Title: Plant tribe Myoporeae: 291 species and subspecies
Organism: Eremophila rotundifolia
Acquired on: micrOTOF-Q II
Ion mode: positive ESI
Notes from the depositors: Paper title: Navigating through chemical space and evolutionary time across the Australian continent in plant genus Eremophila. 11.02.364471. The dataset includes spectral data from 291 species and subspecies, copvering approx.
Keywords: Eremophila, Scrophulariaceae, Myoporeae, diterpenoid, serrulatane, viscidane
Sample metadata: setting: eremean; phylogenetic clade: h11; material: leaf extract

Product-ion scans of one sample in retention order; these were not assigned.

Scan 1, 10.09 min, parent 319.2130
[
{69.069, 66}
{83.086, 46}
{91.054, 95}
{93.071, 91}
{95.084, 83}
{97.066, 43}
{105.070, 57}
{107.084, 161}
{119.087, 95}
{121.099, 67}
{123.074, 41}
{131.085, 999}
{132.088, 149}
{133.102, 78}
{143.087, 46}
{145.103, 86}
{147.081, 45}
{149.091, 83}
{159.119, 75}
{163.076, 45}
{173.136, 54}
{201.139, 56}
{201.167, 47}
{213.150, 84}
{275.204, 63}
{301.207, 47}
{302.251, 43}
]

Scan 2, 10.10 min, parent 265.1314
[
{59.057, 66}
{81.069, 113}
{83.049, 999}
{91.052, 118}
{93.067, 66}
{95.012, 214}
{105.072, 76}
{109.101, 78}
{117.069, 127}
{119.086, 317}
{123.076, 55}
{125.056, 77}
{145.096, 54}
{147.081, 361}
{149.059, 88}
{165.091, 280}
{220.210, 54}
]

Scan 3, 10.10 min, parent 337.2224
[
{69.069, 109}
{81.070, 164}
{83.084, 120}
{91.050, 152}
{93.076, 82}
{95.085, 104}
{97.064, 87}
{107.084, 82}
{109.102, 115}
{111.081, 90}
{119.085, 196}
{131.084, 999}
{132.093, 70}
{145.100, 107}
{147.082, 180}
{149.097, 138}
{159.117, 143}
{163.143, 69}
{173.133, 71}
{199.147, 80}
{203.142, 147}
{209.153, 143}
{221.158, 109}
{229.201, 105}
{245.156, 76}
{271.201, 73}
{272.207, 68}
{273.226, 91}
{275.194, 91}
{275.237, 111}
{276.234, 91}
{289.252, 71}
{301.222, 190}
{302.218, 68}
{319.187, 79}
{319.223, 107}
]

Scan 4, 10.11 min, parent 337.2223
[
{69.070, 66}
{81.072, 60}
{83.086, 56}
{91.054, 80}
{93.067, 66}
{95.084, 92}
{97.065, 66}
{105.071, 55}
{107.084, 72}
{119.085, 145}
{131.085, 999}
{132.090, 68}
{135.119, 52}
{143.086, 50}
{145.099, 80}
{147.078, 121}
{147.111, 84}
{149.098, 75}
{157.117, 46}
{159.117, 50}
{163.090, 44}
{173.132, 74}
{187.143, 44}
{189.125, 52}
{203.139, 74}
{213.134, 43}
{221.157, 80}
{255.209, 53}
{257.222, 54}
{273.172, 50}
{273.227, 74}
{275.205, 147}
{299.198, 43}
{301.212, 147}
{302.215, 59}
{319.219, 47}
]

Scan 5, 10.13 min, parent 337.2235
[
{69.068, 93}
{91.058, 101}
{95.082, 80}
{99.045, 69}
{105.069, 117}
{109.103, 64}
{111.084, 60}
{119.084, 118}
{125.093, 75}
{129.068, 56}
{131.085, 999}
{132.091, 111}
{133.099, 91}
{143.082, 69}
{145.104, 129}
{147.082, 116}
{149.094, 132}
{153.122, 110}
{157.097, 67}
{161.127, 103}
{187.148, 64}
{190.093, 72}
{203.156, 89}
{204.140, 56}
{213.164, 52}
{221.149, 130}
{222.153, 108}
{227.142, 68}
{236.096, 54}
{254.111, 83}
{257.178, 67}
{275.198, 83}
{275.244, 109}
{283.204, 91}
{301.217, 187}
{319.205, 71}
]

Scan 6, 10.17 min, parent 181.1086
[
{67.052, 50}
{69.067, 63}
{77.038, 381}
{79.054, 245}
{81.072, 64}
{91.054, 61}
{93.071, 260}
{95.084, 91}
{98.065, 47}
{105.046, 66}
{107.049, 999}
{107.082, 195}
{108.053, 104}
{109.099, 48}
{119.086, 79}
{121.065, 78}
{121.100, 130}
{122.102, 48}
{125.057, 61}
{133.074, 45}
{135.117, 155}
{163.114, 105}
]

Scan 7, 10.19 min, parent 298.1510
[
{85.063, 76}
{105.068, 45}
{107.049, 408}
{108.064, 44}
{121.027, 194}
{121.102, 76}
{131.082, 43}
{133.064, 61}
{135.043, 202}
{136.103, 43}
{139.043, 40}
{153.055, 999}
{154.058, 151}
{163.039, 470}
{171.109, 62}
{181.049, 976}
{182.054, 99}
{183.102, 64}
{189.048, 44}
{199.054, 145}
{207.060, 42}
{217.124, 70}
{223.129, 45}
]

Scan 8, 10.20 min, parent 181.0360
[
{77.038, 304}
{79.055, 196}
{107.049, 999}
{108.054, 63}
{135.044, 64}
]

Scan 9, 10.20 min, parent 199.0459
[
{71.048, 124}
{77.041, 133}
{79.053, 157}
{91.055, 65}
{95.047, 52}
{97.064, 47}
{99.047, 190}
{107.049, 999}
{108.051, 61}
{108.077, 47}
{111.045, 49}
{121.028, 210}
{128.064, 43}
{128.087, 45}
{131.086, 46}
{135.047, 137}
{139.036, 42}
{143.085, 52}
{145.104, 41}
{153.053, 46}
{156.095, 42}
{163.040, 42}
]

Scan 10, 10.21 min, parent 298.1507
[
{85.064, 95}
{91.055, 48}
{99.040, 80}
{107.048, 287}
{121.029, 231}
{121.098, 47}
{131.084, 81}
{135.045, 129}
{139.038, 47}
{153.054, 999}
{154.059, 89}
{161.058, 44}
{163.039, 600}
{164.039, 91}
{181.047, 753}
{182.056, 54}
{199.062, 77}
{199.115, 65}
{207.068, 42}
{217.124, 54}
]

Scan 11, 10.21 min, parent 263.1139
[
{79.055, 302}
{81.070, 89}
{83.048, 97}
{91.054, 226}
{93.070, 668}
{105.070, 340}
{107.049, 999}
{107.085, 169}
{115.053, 81}
{117.070, 105}
{119.085, 108}
{121.064, 110}
{121.101, 198}
{129.069, 119}
{131.084, 208}
{133.065, 413}
{133.097, 99}
{135.116, 90}
{137.024, 75}
{143.085, 245}
{145.065, 102}
{156.092, 150}
{157.062, 86}
{157.097, 123}
{159.079, 171}
{159.113, 177}
{161.059, 880}
{162.064, 92}
{165.055, 82}
{171.045, 82}
{171.116, 165}
{181.100, 97}
{187.077, 97}
{189.053, 344}
{199.115, 132}
{207.066, 166}
]

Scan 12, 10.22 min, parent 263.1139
[
{79.054, 322}
{81.069, 86}
{91.054, 244}
{93.070, 710}
{105.069, 370}
{107.049, 999}
{107.083, 141}
{108.053, 74}
{117.070, 123}
{119.084, 151}
{121.064, 106}
{121.101, 177}
{129.070, 122}
{131.086, 279}
{133.066, 439}
{135.115, 81}
{137.023, 109}
{143.084, 230}
{145.064, 82}
{145.099, 78}
{153.056, 91}
{156.092, 156}
{157.067, 73}
{157.100, 80}
{159.080, 172}
{159.117, 172}
{161.060, 985}
{162.063, 106}
{171.043, 126}
{171.115, 173}
{179.071, 83}
{185.059, 110}
{187.074, 84}
{189.055, 374}
{199.111, 148}
{207.065, 188}
]

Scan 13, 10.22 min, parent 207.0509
[
{68.997, 65}
{77.038, 254}
{79.053, 927}
{80.057, 60}
{91.054, 172}
{91.082, 47}
{92.054, 43}
{93.070, 309}
{99.005, 98}
{103.055, 50}
{105.070, 432}
{107.048, 999}
{108.051, 85}
{115.054, 171}
{116.060, 43}
{117.070, 65}
{128.061, 106}
{131.085, 130}
{133.064, 246}
{134.068, 51}
{161.059, 90}
{189.055, 48}
]

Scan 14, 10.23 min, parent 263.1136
[
{77.039, 80}
{79.054, 263}
{81.069, 95}
{83.049, 88}
{91.054, 199}
{93.070, 675}
{105.070, 352}
{107.049, 911}
{107.084, 167}
{117.070, 110}
{119.085, 124}
{121.065, 92}
{121.100, 158}
{128.063, 91}
{129.069, 133}
{131.085, 239}
{133.065, 439}
{135.117, 95}
{137.023, 91}
{143.085, 222}
{145.066, 82}
{145.101, 94}
{156.093, 131}
{157.100, 100}
{159.082, 161}
{159.115, 166}
{161.060, 999}
{162.063, 95}
{171.046, 79}
{171.117, 160}
{181.103, 97}
{185.059, 123}
{187.075, 107}
{189.055, 349}
{199.112, 121}
{207.064, 186}
]

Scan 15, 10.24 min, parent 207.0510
[
{68.998, 45}
{77.038, 242}
{79.054, 833}
{80.057, 76}
{91.055, 247}
{93.070, 374}
{99.007, 95}
{103.057, 51}
{105.069, 448}
{107.049, 999}
{108.054, 93}
{115.055, 170}
{116.063, 53}
{117.066, 42}
{121.063, 48}
{128.062, 116}
{133.064, 297}
{143.053, 48}
{161.060, 128}
{189.053, 51}
]

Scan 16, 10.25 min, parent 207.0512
[
{77.039, 165}
{79.054, 851}
{91.054, 244}
{93.070, 362}
{95.050, 58}
{99.009, 87}
{103.056, 65}
{105.041, 65}
{105.071, 298}
{106.073, 52}
{107.049, 999}
{108.051, 94}
{115.056, 130}
{116.061, 61}
{117.069, 47}
{128.062, 63}
{131.086, 77}
{133.066, 200}
{143.053, 46}
{159.078, 59}
{161.055, 130}
{189.057, 47}
]

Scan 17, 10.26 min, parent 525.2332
[
{79.051, 187}
{81.069, 196}
{93.070, 520}
{107.050, 515}
{107.087, 440}
{109.102, 154}
{121.102, 999}
{123.116, 237}
{135.118, 567}
{145.100, 140}
{147.115, 240}
{161.096, 731}
{163.112, 558}
{179.073, 160}
{187.079, 243}
{189.059, 157}
{201.127, 237}
{203.101, 151}
{207.064, 983}
{217.121, 176}
{219.138, 180}
{227.103, 170}
{228.109, 172}
{245.116, 661}
{261.111, 431}
{263.126, 441}
{301.140, 186}
{407.183, 190}
{425.191, 143}
{433.157, 164}
{443.172, 161}
{451.174, 385}
{463.246, 150}
{469.193, 183}
{507.237, 331}
{508.249, 143}
]

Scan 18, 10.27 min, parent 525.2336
[
{79.053, 176}
{81.071, 177}
{93.070, 507}
{107.048, 440}
{107.085, 240}
{109.104, 202}
{121.102, 999}
{123.116, 278}
{133.101, 167}
{135.117, 373}
{145.100, 267}
{147.115, 179}
{161.096, 579}
{163.112, 302}
{165.126, 149}
{181.049, 154}
{187.077, 235}
{189.051, 192}
{199.111, 235}
{203.072, 186}
{207.066, 709}
{217.127, 190}
{227.109, 303}
{245.118, 698}
{246.117, 215}
{261.111, 297}
{263.122, 300}
{281.116, 152}
{407.180, 271}
{433.246, 161}
{443.169, 158}
{451.171, 464}
{463.244, 163}
{469.181, 160}
{489.229, 162}
{507.231, 271}
]

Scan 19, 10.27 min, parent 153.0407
[
{77.039, 457}
{79.054, 392}
{85.026, 41}
{95.047, 41}
{105.044, 88}
{107.049, 999}
]

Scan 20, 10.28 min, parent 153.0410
[
{77.038, 839}
{79.053, 369}
{85.027, 52}
{95.050, 50}
{105.044, 125}
{107.049, 999}
{108.055, 59}
]

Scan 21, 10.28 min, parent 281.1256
[
{83.049, 187}
{85.064, 101}
{99.043, 93}
{107.049, 514}
{121.030, 212}
{121.102, 40}
{135.043, 295}
{139.039, 90}
{153.055, 999}
{154.058, 74}
{161.058, 64}
{163.039, 482}
{181.049, 649}
{182.052, 61}
{199.060, 45}
{217.123, 46}
]

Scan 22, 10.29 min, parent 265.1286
[
{79.053, 135}
{81.069, 70}
{83.049, 999}
{84.051, 62}
{91.055, 109}
{93.070, 290}
{94.075, 51}
{95.084, 54}
{105.069, 174}
{106.072, 50}
{107.048, 474}
{107.085, 112}
{108.053, 53}
{117.070, 99}
{119.085, 76}
{121.064, 70}
{121.100, 75}
{129.069, 90}
{131.086, 124}
{133.064, 129}
{135.083, 59}
{135.113, 74}
{143.085, 105}
{145.066, 71}
{145.095, 69}
{149.057, 55}
{156.093, 66}
{157.065, 54}
{159.079, 88}
{159.115, 89}
{161.060, 342}
{162.064, 71}
{171.119, 54}
{187.075, 61}
{189.055, 201}
{190.055, 58}
]

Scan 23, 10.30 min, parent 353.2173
[
{95.049, 491}
{99.043, 188}
{105.070, 118}
{107.085, 136}
{109.102, 127}
{119.087, 144}
{131.082, 115}
{133.101, 139}
{147.116, 96}
{159.116, 193}
{161.131, 95}
{163.110, 97}
{165.093, 111}
{173.132, 137}
{177.127, 253}
{187.152, 119}
{189.161, 145}
{201.126, 101}
{203.181, 131}
{213.162, 761}
{214.169, 144}
{215.142, 124}
{229.194, 339}
{231.175, 657}
{232.180, 115}
{243.209, 108}
{247.206, 141}
{253.198, 123}
{271.207, 999}
{272.206, 243}
{275.204, 178}
{289.217, 928}
{290.223, 251}
{299.190, 122}
{317.210, 948}
{318.219, 286}
]

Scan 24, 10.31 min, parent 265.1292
[
{79.054, 91}
{83.049, 999}
{84.050, 68}
{91.055, 89}
{93.070, 216}
{94.073, 44}
{95.013, 59}
{105.070, 119}
{107.050, 162}
{107.086, 73}
{108.054, 40}
{117.070, 68}
{119.085, 90}
{121.102, 61}
{128.061, 42}
{131.083, 109}
{133.066, 121}
{133.101, 75}
{135.076, 44}
{143.083, 96}
{147.080, 62}
{156.089, 42}
{159.081, 49}
{159.118, 50}
{161.060, 201}
{162.064, 58}
{189.051, 106}
{199.111, 54}
]

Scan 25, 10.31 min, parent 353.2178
[
{83.052, 97}
{95.050, 528}
{95.084, 137}
{99.044, 248}
{107.085, 114}
{109.103, 110}
{119.085, 150}
{123.114, 104}
{139.076, 95}
{145.100, 106}
{147.076, 86}
{147.117, 83}
{149.129, 142}
{159.117, 107}
{163.112, 106}
{175.146, 82}
{177.125, 216}
{187.150, 106}
{201.132, 96}
{205.122, 114}
{213.163, 240}
{227.179, 136}
{229.195, 213}
{231.170, 415}
{232.175, 91}
{247.209, 134}
{253.195, 148}
{271.204, 999}
{272.211, 190}
{275.201, 215}
{277.179, 123}
{289.214, 827}
{290.219, 214}
{299.199, 167}
{317.208, 609}
{318.216, 124}
]

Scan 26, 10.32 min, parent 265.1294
[
{79.054, 75}
{81.069, 54}
{83.049, 999}
{84.051, 67}
{91.052, 59}
{93.069, 92}
{95.013, 55}
{105.070, 100}
{107.049, 90}
{107.082, 49}
{117.071, 46}
{119.084, 57}
{121.065, 41}
{121.098, 64}
{131.085, 93}
{133.067, 52}
{135.117, 53}
{143.085, 60}
{145.061, 45}
{159.079, 45}
{161.059, 125}
]

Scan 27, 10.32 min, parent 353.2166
[
{93.070, 80}
{95.051, 252}
{95.086, 108}
{99.044, 155}
{107.086, 168}
{109.101, 134}
{119.086, 204}
{121.098, 113}
{131.085, 113}
{135.117, 135}
{145.097, 126}
{147.118, 89}
{149.134, 165}
{151.111, 80}
{159.120, 158}
{177.129, 219}
{187.144, 101}
{189.162, 86}
{203.176, 86}
{205.121, 96}
{213.163, 349}
{227.180, 130}
{229.196, 136}
{231.176, 371}
{232.181, 104}
{247.199, 191}
{253.197, 125}
{257.190, 95}
{271.203, 999}
{272.209, 254}
{275.198, 166}
{289.219, 572}
{290.228, 170}
{299.196, 168}
{317.212, 706}
{318.221, 117}
]

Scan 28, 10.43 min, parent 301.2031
[
{91.054, 175}
{95.089, 101}
{107.082, 63}
{109.099, 48}
{131.085, 999}
{132.086, 60}
{133.098, 57}
{145.105, 60}
{159.121, 51}
{161.130, 40}
]

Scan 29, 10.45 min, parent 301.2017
[
{81.076, 44}
{91.054, 260}
{93.067, 52}
{95.085, 99}
{97.062, 51}
{105.070, 46}
{107.086, 55}
{109.102, 61}
{116.058, 48}
{119.083, 72}
{129.070, 47}
{131.085, 999}
{132.087, 123}
{133.104, 66}
{145.104, 60}
{157.105, 51}
]

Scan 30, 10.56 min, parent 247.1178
[
{67.051, 57}
{79.054, 48}
{83.048, 358}
{85.064, 236}
{93.074, 103}
{95.013, 999}
{95.046, 84}
{99.046, 284}
{105.070, 61}
{119.097, 76}
{121.062, 47}
{121.103, 190}
{123.083, 88}
{128.088, 42}
{129.068, 68}
{133.098, 71}
{137.087, 45}
{137.109, 63}
{145.101, 51}
{147.082, 118}
{149.054, 55}
{165.088, 152}
{167.068, 56}
{168.089, 54}
]

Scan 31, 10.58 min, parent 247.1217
[
{71.050, 57}
{79.057, 67}
{83.049, 407}
{85.063, 264}
{93.076, 86}
{95.013, 999}
{95.086, 55}
{99.043, 278}
{105.070, 73}
{107.046, 64}
{121.067, 55}
{121.103, 256}
{123.076, 137}
{123.120, 66}
{137.099, 95}
{165.082, 62}
{167.078, 70}
]

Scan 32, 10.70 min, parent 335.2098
[
{69.068, 228}
{81.069, 301}
{83.084, 108}
{95.051, 141}
{95.088, 137}
{105.065, 122}
{107.086, 159}
{109.101, 172}
{119.089, 174}
{121.104, 116}
{131.097, 96}
{133.101, 159}
{143.091, 99}
{145.097, 104}
{147.082, 566}
{149.059, 120}
{153.125, 102}
{161.096, 275}
{173.097, 188}
{173.132, 97}
{175.113, 104}
{187.112, 111}
{187.146, 152}
{189.127, 96}
{191.140, 105}
{201.127, 149}
{203.104, 152}
{209.150, 137}
{211.110, 106}
{271.205, 999}
{272.211, 226}
{281.189, 126}
{299.200, 336}
{300.206, 120}
{317.218, 237}
{318.206, 105}
]

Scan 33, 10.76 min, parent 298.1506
[
{83.048, 99}
{83.087, 75}
{85.064, 153}
{105.072, 49}
{107.048, 203}
{107.084, 65}
{131.083, 51}
{133.068, 79}
{135.043, 366}
{136.048, 57}
{139.038, 812}
{140.050, 43}
{141.048, 47}
{153.055, 112}
{161.060, 115}
{163.039, 999}
{164.043, 55}
{181.050, 699}
{182.051, 84}
{183.058, 49}
{189.051, 40}
{199.059, 46}
{217.125, 43}
]

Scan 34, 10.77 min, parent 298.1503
[
{79.053, 48}
{83.048, 102}
{83.085, 43}
{85.065, 103}
{93.072, 56}
{107.049, 86}
{111.042, 51}
{131.083, 62}
{133.064, 91}
{135.043, 376}
{136.045, 65}
{139.039, 763}
{140.042, 106}
{153.053, 95}
{161.063, 65}
{163.038, 999}
{164.041, 140}
{171.114, 53}
{181.048, 854}
{182.053, 65}
{199.060, 55}
{199.114, 41}
{217.126, 69}
]

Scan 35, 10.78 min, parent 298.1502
[
{79.054, 51}
{83.049, 44}
{83.084, 54}
{85.065, 92}
{107.049, 125}
{111.046, 77}
{121.030, 46}
{133.065, 44}
{135.044, 216}
{136.043, 72}
{139.040, 651}
{140.046, 51}
{153.054, 51}
{161.060, 107}
{163.038, 999}
{164.043, 102}
{171.116, 41}
{181.051, 502}
{182.053, 51}
{217.125, 50}
]

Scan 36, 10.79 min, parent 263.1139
[
{79.054, 244}
{81.070, 186}
{91.055, 248}
{93.069, 308}
{105.070, 580}
{106.072, 75}
{107.049, 491}
{107.085, 124}
{109.064, 681}
{115.055, 87}
{117.069, 105}
{119.085, 217}
{121.100, 94}
{129.069, 163}
{131.086, 436}
{133.064, 973}
{134.071, 80}
{135.045, 215}
{135.078, 76}
{137.059, 191}
{143.085, 208}
{145.099, 75}
{147.080, 543}
{156.094, 162}
{157.099, 147}
{159.080, 112}
{161.059, 999}
{162.063, 103}
{163.038, 292}
{171.116, 277}
{175.075, 258}
{185.060, 84}
{189.054, 137}
{189.127, 116}
{199.113, 156}
{217.122, 191}
]

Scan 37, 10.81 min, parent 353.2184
[
{79.054, 79}
{95.049, 296}
{95.085, 170}
{105.068, 80}
{107.083, 87}
{109.100, 82}
{119.083, 141}
{121.102, 77}
{135.116, 101}
{145.101, 86}
{147.082, 124}
{147.111, 90}
{159.116, 142}
{161.133, 102}
{163.073, 79}
{163.113, 88}
{165.090, 79}
{173.097, 142}
{173.129, 108}
{177.126, 158}
{187.145, 79}
{201.125, 105}
{213.165, 97}
{229.191, 71}
{231.173, 114}
{233.155, 224}
{253.197, 90}
{259.171, 228}
{271.201, 211}
{281.187, 94}
{289.214, 386}
{290.218, 78}
{299.202, 286}
{317.211, 999}
{318.215, 206}
{335.221, 160}
]

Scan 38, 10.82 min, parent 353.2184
[
{95.048, 270}
{95.086, 116}
{107.085, 110}
{109.101, 100}
{111.079, 75}
{119.085, 114}
{121.102, 83}
{133.100, 103}
{147.079, 187}
{147.114, 99}
{149.095, 81}
{159.077, 74}
{159.116, 76}
{161.130, 80}
{163.075, 95}
{163.112, 75}
{165.091, 88}
{173.096, 121}
{173.129, 102}
{177.127, 192}
{201.131, 93}
{203.176, 93}
{213.162, 111}
{231.172, 116}
{233.158, 203}
{243.212, 82}
{259.171, 155}
{271.203, 320}
{272.210, 84}
{289.216, 407}
{290.213, 96}
{299.199, 326}
{300.203, 103}
{317.210, 999}
{318.213, 187}
{335.220, 137}
]

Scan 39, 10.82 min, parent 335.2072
[
{69.068, 79}
{81.070, 84}
{83.049, 90}
{83.084, 85}
{95.050, 128}
{95.084, 183}
{99.044, 254}
{105.070, 81}
{109.102, 94}
{119.088, 80}
{121.099, 140}
{135.112, 95}
{136.040, 115}
{145.098, 106}
{147.087, 100}
{153.129, 80}
{159.118, 142}
{163.076, 189}
{174.101, 76}
{175.116, 82}
{178.126, 132}
{180.103, 165}
{182.041, 415}
{206.119, 382}
{229.187, 85}
{233.153, 89}
{252.126, 211}
{259.177, 82}
{271.206, 100}
{272.168, 122}
{273.163, 77}
{289.213, 213}
{290.175, 999}
{291.180, 161}
{299.193, 111}
{317.204, 340}
]

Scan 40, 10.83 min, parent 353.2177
[
{81.071, 86}
{83.085, 68}
{95.049, 284}
{95.085, 147}
{105.070, 73}
{107.086, 84}
{119.087, 131}
{121.101, 84}
{145.102, 69}
{147.083, 171}
{159.115, 142}
{163.077, 82}
{165.087, 103}
{171.118, 71}
{173.096, 72}
{173.129, 77}
{175.111, 69}
{177.126, 148}
{187.146, 68}
{203.179, 83}
{213.162, 125}
{229.156, 75}
{231.172, 91}
{233.155, 228}
{243.210, 80}
{253.195, 118}
{259.168, 215}
{271.204, 329}
{272.210, 76}
{281.192, 91}
{289.216, 421}
{290.222, 114}
{299.202, 244}
{317.211, 999}
{318.213, 254}
{335.222, 155}
]
